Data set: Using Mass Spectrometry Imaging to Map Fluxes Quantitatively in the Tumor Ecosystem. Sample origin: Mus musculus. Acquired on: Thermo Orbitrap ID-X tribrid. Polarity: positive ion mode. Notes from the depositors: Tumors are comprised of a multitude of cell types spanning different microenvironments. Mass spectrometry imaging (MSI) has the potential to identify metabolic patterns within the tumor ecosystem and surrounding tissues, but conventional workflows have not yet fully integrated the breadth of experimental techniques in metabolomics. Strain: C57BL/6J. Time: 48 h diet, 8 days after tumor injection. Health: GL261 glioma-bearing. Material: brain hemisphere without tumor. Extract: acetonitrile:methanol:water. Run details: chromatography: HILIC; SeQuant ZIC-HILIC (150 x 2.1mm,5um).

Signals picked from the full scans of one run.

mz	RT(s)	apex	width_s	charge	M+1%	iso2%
92.037	35	9.3e5	37	1	5	-
92.036	35	1.8e5	6	1	4	-
212.095	37	4.2e5	8	1	6	3
79.042	37	1.4e5	18	1	4	-
144.982	37	7.4e4	8	-	-	-
171.113	37	6.6e4	8	-	-	-
239.139	37	6.0e4	8	-	-	-
92.949	39	1.4e5	11	-	-	-
766.559	40	3.6e5	7	-	-	-
884.544	40	2.3e5	10	-	-	-
577.519	40	1.3e5	7	1	39	-
627.535	40	1.0e5	10	-	-	-
887.564	40	5.9e4	9	-	-	-
92.949	42	2.4e5	7	-	-	-
762.528	42	1.1e5	9	1	30	-
93.060	42	9.8e4	9	-	-	-
836.543	44	6.9e6	10	1	53	13
680.480	44	1.1e6	7	1	30	-
173.477	44	9.6e5	5	-	-	-
790.559	44	5.6e5	10	1	38	-
663.454	44	5.3e5	7	1	28	-
788.544	44	5.0e5	10	1	27	-
796.585	44	4.5e5	8	1	29	-
876.560	44	3.7e5	8	1	54	70
812.544	44	3.4e5	12	1	38	-
662.572	44	2.9e5	5	-	-	-
744.554	44	2.8e5	10	1	23	-
885.547	44	2.5e5	10	-	-	-
564.535	44	2.3e5	5	-	-	-
834.528	44	2.1e5	7	1	48	54
663.575	44	2.1e5	5	-	-	-
840.575	44	1.9e5	10	1	57	-
702.543	44	1.8e5	13	1	48	-
812.654	44	1.5e5	7	-	-	-
805.557	44	1.5e5	8	-	-	-
780.590	44	1.5e5	7	1	32	-
820.585	44	1.4e5	13	-	-	-
880.511	44	1.2e5	7	-	-	-
88.061	44	1.2e5	7	-	-	-
89.954	44	7.7e4	8	-	-	-
